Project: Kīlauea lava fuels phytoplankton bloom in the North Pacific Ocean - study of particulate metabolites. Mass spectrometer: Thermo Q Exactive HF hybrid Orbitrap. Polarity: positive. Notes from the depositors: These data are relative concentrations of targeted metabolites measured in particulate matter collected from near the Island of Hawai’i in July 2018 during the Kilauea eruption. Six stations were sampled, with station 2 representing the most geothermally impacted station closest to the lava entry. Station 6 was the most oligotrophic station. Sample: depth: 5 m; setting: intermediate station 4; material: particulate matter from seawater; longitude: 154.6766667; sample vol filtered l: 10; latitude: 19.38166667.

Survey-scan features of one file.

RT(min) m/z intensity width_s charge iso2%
8.85 195.1017 1.1e5 19 - -
8.85 141.0139 8.8e4 331 - -
8.85 222.5926 7.5e4 8 - -
8.85 133.0329 4.5e4 4 - -
8.85 178.9908 1.3e5 525 - -
8.85 200.9913 4.4e4 14 - -
8.85 256.9834 4.2e4 4 - -
8.85 247.9546 4.1e4 7 - -
8.85 174.9991 4.0e4 12 - -
8.87 169.0087 5.5e4 3 - -
8.88 188.5635 1.7e5 3 - -
8.88 317.2114 4.1e4 11 - -
8.88 95.0496 1.9e5 2 - -
8.89 99.0142 9.1e4 3 - -
8.89 95.0444 3.1e5 2 - -
8.89 226.9913 1.3e5 3 - -
8.89 325.8803 1.3e5 40 - -
8.89 285.9840 1.1e5 3 - -
8.89 131.0351 8.5e4 5 - -
8.89 287.9810 6.8e4 3 - -
8.89 131.9299 5.9e4 9 - -
8.89 112.5199 5.7e4 6 - -
8.89 195.0504 4.4e4 2 - -
8.89 216.9831 4.2e4 3 - -
8.89 110.0106 4.0e4 6 - -
8.90 328.9155 4.0e4 2 - -
8.90 335.1831 1.7e5 2 - -
8.90 358.2590 1.6e5 3 1 -
8.90 313.2011 1.1e5 3 - -
8.90 230.2480 8.9e4 4 - -
8.90 137.0598 5.0e4 4 - -
8.90 330.2276 4.7e4 2 - -
8.91 277.1801 8.6e5 3 1 -
8.91 249.1851 1.1e5 3 - -
8.91 222.5926 8.9e4 11 - -
8.91 337.8570 5.0e4 20 - -
8.91 103.0344 4.0e4 28 - -
8.91 217.1044 8.0e4 3 - -
8.91 133.0329 4.1e4 3 - -
8.92 267.1593 8.5e4 3 - -
